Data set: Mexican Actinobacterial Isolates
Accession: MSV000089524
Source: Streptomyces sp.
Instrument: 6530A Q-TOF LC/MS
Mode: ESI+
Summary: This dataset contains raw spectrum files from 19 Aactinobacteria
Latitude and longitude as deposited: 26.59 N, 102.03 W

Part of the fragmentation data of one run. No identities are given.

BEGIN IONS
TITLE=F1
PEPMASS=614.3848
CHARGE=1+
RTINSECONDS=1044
86.0973 100
133.0596 23
153.9476 4
157.1265 14
185.1252 45
189.1235 7
196.1494 13
199.1835 31
205.0358 4
211.1378 6
225.1928 5
227.1756 17
253.1707 2
258.2340 4
END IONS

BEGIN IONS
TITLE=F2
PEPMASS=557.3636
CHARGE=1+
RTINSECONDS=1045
86.0958 100
115.0750 12
139.0730 6
147.0817 16
157.1328 3
185.1276 37
187.1533 5
191.0338 9
227.1752 26
249.9773 26
253.1859 6
256.1629 19
END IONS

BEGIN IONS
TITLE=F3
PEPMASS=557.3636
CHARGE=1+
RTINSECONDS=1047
86.0962 100
109.0596 21
157.1283 16
175.0159 9
185.1303 60
253.1871 4
298.2119 3
325.2008 5
326.2022 3
331.1451 8
341.2534 11
353.2639 2
END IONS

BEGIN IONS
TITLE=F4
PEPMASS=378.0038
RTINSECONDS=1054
223.1419 11
226.9866 9
276.0747 33
298.9614 43
313.9835 100
332.0038 67
333.7357 4
END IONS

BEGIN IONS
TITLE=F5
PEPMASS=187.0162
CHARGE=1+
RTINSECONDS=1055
57.9327 20
83.7083 5
105.1892 5
123.1139 21
143.4867 100
END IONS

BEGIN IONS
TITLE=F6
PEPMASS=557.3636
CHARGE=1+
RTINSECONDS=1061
60.0236 3
85.9389 3
86.0981 90
125.0578 22
147.0736 40
157.1273 25
158.0341 6
185.1282 100
185.8224 4
199.1800 20
210.8754 9
211.1489 11
225.1917 23
253.1748 16
258.2030 17
260.1541 20
280.1872 14
298.2131 19
308.9034 6
341.2450 15
366.2606 31
512.2321 4
END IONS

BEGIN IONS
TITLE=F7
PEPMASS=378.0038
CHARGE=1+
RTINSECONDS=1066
185.9789 10
216.9335 8
273.9625 15
299.9176 3
310.8656 6
313.9875 100
314.3811 4
329.0404 7
331.9841 37
334.3242 6
END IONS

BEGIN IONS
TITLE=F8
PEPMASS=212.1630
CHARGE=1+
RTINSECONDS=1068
83.0803 18
114.0869 100
159.0962 8
166.1622 5
168.1585 5
END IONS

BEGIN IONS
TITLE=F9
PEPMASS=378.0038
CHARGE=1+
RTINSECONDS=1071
84.0421 29
137.0891 42
241.0158 4
256.9244 4
261.9522 3
298.9556 14
312.9750 4
313.9904 72
331.9984 100
END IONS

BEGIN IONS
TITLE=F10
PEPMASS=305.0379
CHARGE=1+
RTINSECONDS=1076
202.0443 13
212.9939 13
216.0280 11
217.0379 11
219.0141 11
229.9311 9
231.0578 16
244.0550 79
245.0560 49
250.9699 9
255.9709 11
259.0719 11
259.9565 8
267.9786 25
269.2198 14
276.0796 100
277.0746 17
283.9722 19
288.9770 10
297.9570 15
298.9603 11
299.9598 22
END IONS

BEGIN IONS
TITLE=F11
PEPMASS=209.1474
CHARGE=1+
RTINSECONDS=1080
69.0674 17
71.0503 3
71.0830 17
81.0707 49
83.0878 15
93.0724 16
95.0516 11
95.0844 11
107.0851 100
109.0638 29
109.0937 18
115.0717 10
115.1025 2
119.0892 7
121.1008 23
122.0049 4
123.1160 21
133.0980 12
135.0804 4
135.1153 15
139.0743 12
147.1127 12
END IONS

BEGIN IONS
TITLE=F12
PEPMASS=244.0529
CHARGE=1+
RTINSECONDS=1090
79.0108 6
97.1033 3
102.0959 1
107.0914 4
134.0970 1
135.1157 7
139.0708 5
149.1048 2
191.1427 16
196.0376 3
200.0226 4
201.0323 2
228.8706 1
229.0251 12
244.0520 100
END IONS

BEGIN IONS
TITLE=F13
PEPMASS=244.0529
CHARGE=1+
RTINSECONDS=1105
71.0854 4
78.0309 14
107.0849 11
121.0625 6
121.1083 1
134.1100 2
135.0730 7
163.1441 5
166.2145 2
167.9039 4
198.1013 4
201.0326 9
229.0196 3
229.2191 1
244.0543 100
END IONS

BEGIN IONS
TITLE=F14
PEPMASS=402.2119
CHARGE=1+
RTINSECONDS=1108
84.0434 22
108.8491 10
109.1025 22
114.0576 45
127.1026 30
130.0384 27
132.1030 54
142.0495 46
201.0309 74
202.1018 14
212.0907 100
230.0995 19
276.3361 5
357.8980 13
END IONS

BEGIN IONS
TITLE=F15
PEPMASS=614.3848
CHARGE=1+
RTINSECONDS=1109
86.0963 100
115.0500 4
141.0668 35
157.1343 12
171.1044 4
181.1610 4
183.1094 11
186.0834 4
199.1788 6
203.1329 3
226.1509 10
254.1471 6
258.0025 8
271.1770 22
299.1782 3
342.2120 2
367.2363 2
END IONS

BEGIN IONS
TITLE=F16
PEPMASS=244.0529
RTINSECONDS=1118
83.0103 15
93.0718 13
111.1197 7
135.1168 43
191.1407 16
201.0363 13
202.0866 28
229.0258 22
242.2266 4
244.0531 100
END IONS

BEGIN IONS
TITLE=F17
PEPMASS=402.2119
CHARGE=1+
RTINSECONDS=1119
67.9346 8
84.0443 88
109.0986 54
109.1395 10
114.0541 18
129.0532 25
130.0482 15
142.0451 14
142.0896 31
148.0516 21
160.0488 25
212.0934 100
224.0066 5
258.0930 8
END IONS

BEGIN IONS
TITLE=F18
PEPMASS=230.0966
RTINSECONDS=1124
81.0677 14
91.0504 13
105.0633 17
123.1146 30
127.0296 100
147.1121 8
149.0959 5
159.0726 18
165.1238 6
188.0608 14
END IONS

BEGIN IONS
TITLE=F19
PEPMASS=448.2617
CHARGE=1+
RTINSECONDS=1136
67.9301 8
126.0891 17
127.0316 100
155.0759 5
166.0776 7
177.1257 9
345.1823 17
388.1890 8
392.2277 9
404.2657 20
404.4842 5
404.8760 3
405.0148 5
END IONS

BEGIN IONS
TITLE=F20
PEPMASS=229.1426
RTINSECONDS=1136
52.9760 7
81.0839 31
83.0446 26
95.0836 6
96.0456 14
109.1008 31
121.0978 10
133.0948 14
147.1152 100
165.1243 67
170.1016 12
175.1096 8
193.1320 26
197.0525 11
211.0809 22
END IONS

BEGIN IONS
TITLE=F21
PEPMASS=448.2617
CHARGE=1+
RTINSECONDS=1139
127.0301 100
133.0950 5
149.0194 25
153.9977 32
330.3415 10
347.2475 4
404.2628 54
END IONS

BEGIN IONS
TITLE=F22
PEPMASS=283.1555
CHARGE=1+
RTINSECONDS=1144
55.0522 14
67.0523 9
105.0648 9
109.1030 100
117.0729 6
137.0988 8
153.1298 20
211.1471 12
END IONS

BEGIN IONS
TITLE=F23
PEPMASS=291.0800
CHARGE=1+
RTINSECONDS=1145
117.0518 4
157.0736 3
168.1422 3
185.0668 9
186.0275 5
188.0331 3
190.0543 7
199.0236 6
201.0471 3
215.0191 8
216.0362 61
231.0571 100
231.2923 2
232.0606 2
232.2693 2
245.0582 14
259.0589 6
END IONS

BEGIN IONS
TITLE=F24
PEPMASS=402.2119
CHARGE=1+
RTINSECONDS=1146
84.0438 100
93.0692 29
93.1010 5
114.0524 59
130.0453 16
142.0485 33
212.0900 26
230.1037 24
276.0950 12
378.6882 5
END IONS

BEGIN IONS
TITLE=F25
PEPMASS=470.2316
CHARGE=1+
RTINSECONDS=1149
85.0106 30
109.0979 25
125.0651 4
131.0831 20
185.0992 17
189.1247 13
223.0626 12
241.0680 100
367.1621 48
426.2566 16
END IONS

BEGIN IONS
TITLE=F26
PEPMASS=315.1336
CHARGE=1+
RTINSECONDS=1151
123.1094 16
143.0360 6
170.0890 4
177.0958 6
179.1159 47
181.0729 7
199.1168 21
210.0885 16
213.1015 100
214.0977 9
226.1129 24
227.1212 51
244.0937 11
255.1085 16
255.1448 10
269.1210 33
284.2444 6
297.1620 69
END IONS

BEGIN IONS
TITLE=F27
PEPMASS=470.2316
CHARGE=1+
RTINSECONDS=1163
71.0567 5
95.0606 6
106.0717 18
109.0974 20
111.0523 3
124.0209 5
126.0274 15
157.0630 13
165.0518 5
177.0570 12
179.0266 19
179.0517 13
185.1003 17
223.0550 5
241.0611 29
241.1436 7
241.7307 12
268.0417 26
367.1599 77
382.0588 15
426.2367 100
END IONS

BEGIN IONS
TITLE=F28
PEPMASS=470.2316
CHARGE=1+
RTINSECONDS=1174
60.0837 6
109.1007 23
127.0303 9
129.1020 12
139.0298 5
146.0607 21
163.0848 14
165.0471 15
184.9978 5
185.0986 31
211.0646 9
223.0537 46
225.0752 9
241.0627 100
241.1392 31
257.0611 8
300.1357 51
367.1701 71
371.1172 5
426.2315 36
END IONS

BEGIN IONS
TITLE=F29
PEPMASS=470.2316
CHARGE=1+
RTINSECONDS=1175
109.1002 30
127.0297 8
139.0323 16
159.0504 67
179.0570 12
179.0906 6
185.0989 25
195.0671 23
196.0560 15
224.1828 5
239.1231 9
241.0603 100
241.1295 12
244.1760 8
285.0530 9
300.1277 20
323.1914 14
346.9324 7
367.1525 18
426.2403 57
426.8882 4
427.2346 12
END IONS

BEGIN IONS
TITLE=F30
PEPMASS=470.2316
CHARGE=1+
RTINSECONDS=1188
59.0734 23
67.0544 18
126.0202 3
127.0353 26
127.1103 24
129.0438 3
163.0853 17
185.0977 26
195.0588 6
241.0575 100
241.1459 12
367.1644 59
374.7813 5
426.2448 27
END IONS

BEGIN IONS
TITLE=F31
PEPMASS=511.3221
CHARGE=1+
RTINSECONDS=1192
116.1159 6
229.1486 9
266.1624 27
267.1510 100
268.2785 5
END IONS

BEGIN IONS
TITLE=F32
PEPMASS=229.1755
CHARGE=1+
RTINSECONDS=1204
55.0554 67
67.0570 16
69.0719 77
81.0688 14
83.0905 5
91.0554 5
93.0664 25
95.0839 100
97.0600 40
119.0822 40
137.0916 25
164.1436 25
173.1274 21
180.1745 8
193.1613 50
END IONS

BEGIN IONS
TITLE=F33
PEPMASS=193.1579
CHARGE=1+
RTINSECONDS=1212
79.0481 7
79.0646 6
83.0494 100
125.0906 20
125.1260 6
133.0959 90
END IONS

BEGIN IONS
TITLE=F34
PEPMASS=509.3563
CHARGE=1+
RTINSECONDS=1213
227.1631 25
265.9093 6
266.1763 100
266.8710 2
267.3083 2
268.2439 10
379.1935 19
447.1428 3
END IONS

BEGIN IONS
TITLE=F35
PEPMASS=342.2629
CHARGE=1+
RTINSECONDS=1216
93.0675 18
95.0883 18
97.1040 28
176.0863 17
198.1423 3
342.2662 100
END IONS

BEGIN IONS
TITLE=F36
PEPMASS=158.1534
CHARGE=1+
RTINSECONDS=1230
57.0682 49
77.4451 16
102.0921 32
125.6356 3
158.1515 100
END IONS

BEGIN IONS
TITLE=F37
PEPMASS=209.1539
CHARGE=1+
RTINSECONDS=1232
79.0526 48
81.0704 19
91.0525 46
99.0415 31
107.0809 60
109.0605 10
109.0965 42
117.0678 30
119.0871 100
135.0779 11
135.1225 23
137.0954 23
145.0976 13
149.1123 44
167.1354 23
END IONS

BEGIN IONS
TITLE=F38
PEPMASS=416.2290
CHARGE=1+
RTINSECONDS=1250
68.0492 38
81.0738 19
123.1178 36
130.0437 10
147.1175 21
160.0566 80
194.0791 36
212.0926 100
257.9584 10
257.9853 10
362.2774 10
398.4141 34
410.2272 12
END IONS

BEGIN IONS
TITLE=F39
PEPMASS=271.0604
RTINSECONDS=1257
102.0904 16
109.1023 4
133.0967 53
138.1113 4
175.9093 16
183.0365 3
184.1388 4
223.0838 27
229.0404 5
271.0581 100
END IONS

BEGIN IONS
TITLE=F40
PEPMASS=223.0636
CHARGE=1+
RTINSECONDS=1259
83.0842 51
105.0342 28
105.0626 14
109.1014 16
135.1159 17
135.8848 10
143.9977 14
153.0627 11
189.8639 25
207.0315 100
209.0129 38
217.9749 20
END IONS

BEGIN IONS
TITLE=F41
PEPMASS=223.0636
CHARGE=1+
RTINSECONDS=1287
121.0604 22
136.1194 8
181.0629 6
190.9962 6
207.0304 100
208.0793 2
END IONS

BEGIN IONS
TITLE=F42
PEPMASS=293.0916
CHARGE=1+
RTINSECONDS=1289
75.0223 8
127.0493 17
169.0809 18
179.0589 32
179.1636 3
197.0689 69
207.0514 11
247.0838 13
251.0714 7
275.0767 100
275.3411 6
275.6933 8
END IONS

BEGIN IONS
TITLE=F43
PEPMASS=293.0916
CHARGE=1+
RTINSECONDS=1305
107.0940 31
170.0596 12
179.0582 59
197.0789 30
219.0797 19
262.2956 6
275.0816 100
276.1333 8
282.2377 3
293.0925 14
END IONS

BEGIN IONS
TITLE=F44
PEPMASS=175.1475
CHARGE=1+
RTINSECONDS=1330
93.0413 26
93.0721 19
105.0591 8
133.1040 5
147.1139 53
175.1472 100
END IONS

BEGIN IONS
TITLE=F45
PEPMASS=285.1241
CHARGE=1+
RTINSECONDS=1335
71.0861 18
97.9914 10
107.1383 5
145.1049 16
285.1235 100
END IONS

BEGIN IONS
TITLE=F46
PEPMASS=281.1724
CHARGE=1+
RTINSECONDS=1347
57.0721 100
69.0749 46
96.8645 5
192.0641 9
201.1169 5
END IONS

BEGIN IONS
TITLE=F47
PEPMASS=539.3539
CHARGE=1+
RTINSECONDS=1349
154.0432 7
171.0967 20
205.1984 10
270.2030 14
281.1713 100
281.7581 5
281.8676 6
281.9230 4
344.7256 2
393.2153 4
END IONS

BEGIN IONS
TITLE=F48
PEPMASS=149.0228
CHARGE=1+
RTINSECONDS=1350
67.0541 5
93.0329 18
121.0291 60
149.0210 100
END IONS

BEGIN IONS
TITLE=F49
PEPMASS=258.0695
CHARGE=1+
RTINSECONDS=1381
61.0083 11
61.0463 1
123.1150 6
130.0481 2
155.0573 2
169.0617 7
172.0535 1
181.0578 1
181.1178 1
182.0672 20
187.0405 3
187.0722 1
188.0448 2
198.0582 10
210.0661 36
210.1869 2
215.0501 2
216.9909 1
243.0403 16
243.1632 1
258.0707 100
END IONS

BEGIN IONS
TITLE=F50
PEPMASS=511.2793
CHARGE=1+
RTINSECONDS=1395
79.0510 51
123.1127 22
126.0177 100
133.0974 38
149.1318 36
154.0404 29
163.1438 24
164.0347 27
178.0450 39
180.0213 32
195.0773 33
195.1139 35
200.0646 41
202.0803 37
218.0880 40
220.0895 26
229.1374 24
246.0660 60
255.2108 48
273.1581 42
301.1588 29
334.1710 38
END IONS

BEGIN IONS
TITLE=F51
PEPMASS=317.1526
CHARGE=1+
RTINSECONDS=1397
93.0314 15
95.0858 21
101.0543 16
109.0966 38
121.0715 20
205.0252 100
239.0523 12
261.0898 5
284.0801 4
END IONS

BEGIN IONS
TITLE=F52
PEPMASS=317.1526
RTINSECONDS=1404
64.9765 4
120.9120 3
121.0990 40
149.0972 24
205.0256 100
261.0839 15
289.2298 5
END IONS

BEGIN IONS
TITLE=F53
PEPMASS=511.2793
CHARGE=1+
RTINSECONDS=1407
81.0312 22
83.0443 35
109.0982 29
119.0514 21
121.0974 22
123.0389 54
126.0153 100
126.9696 26
164.0302 70
169.0596 20
192.0696 54
197.1304 16
202.0838 30
213.1582 18
218.0754 17
249.1503 26
255.2103 32
277.1988 45
297.1698 16
301.1948 22
372.2278 26
405.1949 18
END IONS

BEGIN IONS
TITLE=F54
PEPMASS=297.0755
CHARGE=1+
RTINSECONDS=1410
66.0100 6
72.9639 6
83.0817 15
109.0994 20
133.1018 2
150.1014 16
253.0986 6
265.0479 7
282.0455 100
END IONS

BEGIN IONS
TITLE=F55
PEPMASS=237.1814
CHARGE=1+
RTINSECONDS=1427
50.9406 10
55.0541 54
107.8886 6
109.0959 64
121.0992 70
123.1115 37
135.0758 100
147.1192 58
175.1461 68
177.1634 30
219.1332 6
END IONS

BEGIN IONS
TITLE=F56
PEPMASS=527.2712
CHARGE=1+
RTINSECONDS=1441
81.0273 49
94.0283 100
133.0639 40
154.0493 60
182.0742 35
194.0401 46
248.1107 57
249.1574 74
258.0686 47
280.1620 49
291.1688 34
309.1757 36
319.1554 53
334.1683 66
343.1671 47
348.1530 37
350.1808 57
351.1797 39
384.1935 34
418.2064 64
436.2118 52
444.2118 87
END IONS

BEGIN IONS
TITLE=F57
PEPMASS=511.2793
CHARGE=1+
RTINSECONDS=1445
55.0518 10
67.0496 14
77.0380 41
91.0518 22
97.0251 14
105.0643 29
107.0443 35
117.0679 16
119.0362 12
126.0141 18
131.0466 100
138.0474 9
144.0526 11
145.0609 35
185.0942 10
214.0792 18
239.1708 20
278.0775 12
294.1406 24
295.1031 36
360.1899 11
458.2083 10
END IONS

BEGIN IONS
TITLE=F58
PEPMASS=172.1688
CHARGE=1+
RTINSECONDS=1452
74.0670 5
88.0759 57
102.0868 68
109.9574 51
172.1662 100
END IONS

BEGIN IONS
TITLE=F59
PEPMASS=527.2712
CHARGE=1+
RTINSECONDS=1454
91.0542 41
100.0361 28
123.1166 22
126.0131 37
143.0497 29
187.0732 100
206.0350 40
230.0775 18
258.1359 45
265.1964 27
267.1707 25
272.1165 30
284.6933 83
287.0870 23
293.1469 43
306.1123 21
320.1980 25
330.1100 23
341.1475 24
372.1875 21
383.1527 51
430.2362 19
END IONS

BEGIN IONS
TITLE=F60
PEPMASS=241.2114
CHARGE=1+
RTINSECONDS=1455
69.0670 16
81.0688 32
82.0739 20
93.0635 23
95.0848 27
107.0893 20
111.1113 47
113.0949 7
123.1132 46
161.1306 25
167.0690 41
205.1908 100
END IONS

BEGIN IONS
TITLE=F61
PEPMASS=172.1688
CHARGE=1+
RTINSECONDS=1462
57.0717 2
74.0574 22
81.0671 19
88.0722 27
91.0654 4
172.1666 100
END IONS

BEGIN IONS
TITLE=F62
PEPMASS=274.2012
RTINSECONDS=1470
55.0162 31
58.0717 21
79.0531 26
81.0679 100
83.0474 40
97.0641 23
99.0376 4
109.0979 21
110.0652 7
127.0407 8
141.0531 54
177.1678 5
183.1051 3
221.1500 10
242.0541 12
257.1642 8
END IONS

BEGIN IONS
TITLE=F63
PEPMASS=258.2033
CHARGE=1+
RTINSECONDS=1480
67.0561 78
69.0651 24
81.0679 100
82.0714 39
93.0683 13
95.0830 30
97.0639 34
100.0435 16
123.1054 22
124.1107 65
135.1176 40
139.1088 19
153.1330 20
155.1036 11
163.1473 38
173.1132 23
180.1730 28
181.1473 17
198.1917 30
208.1639 21
210.0685 31
243.0378 21
END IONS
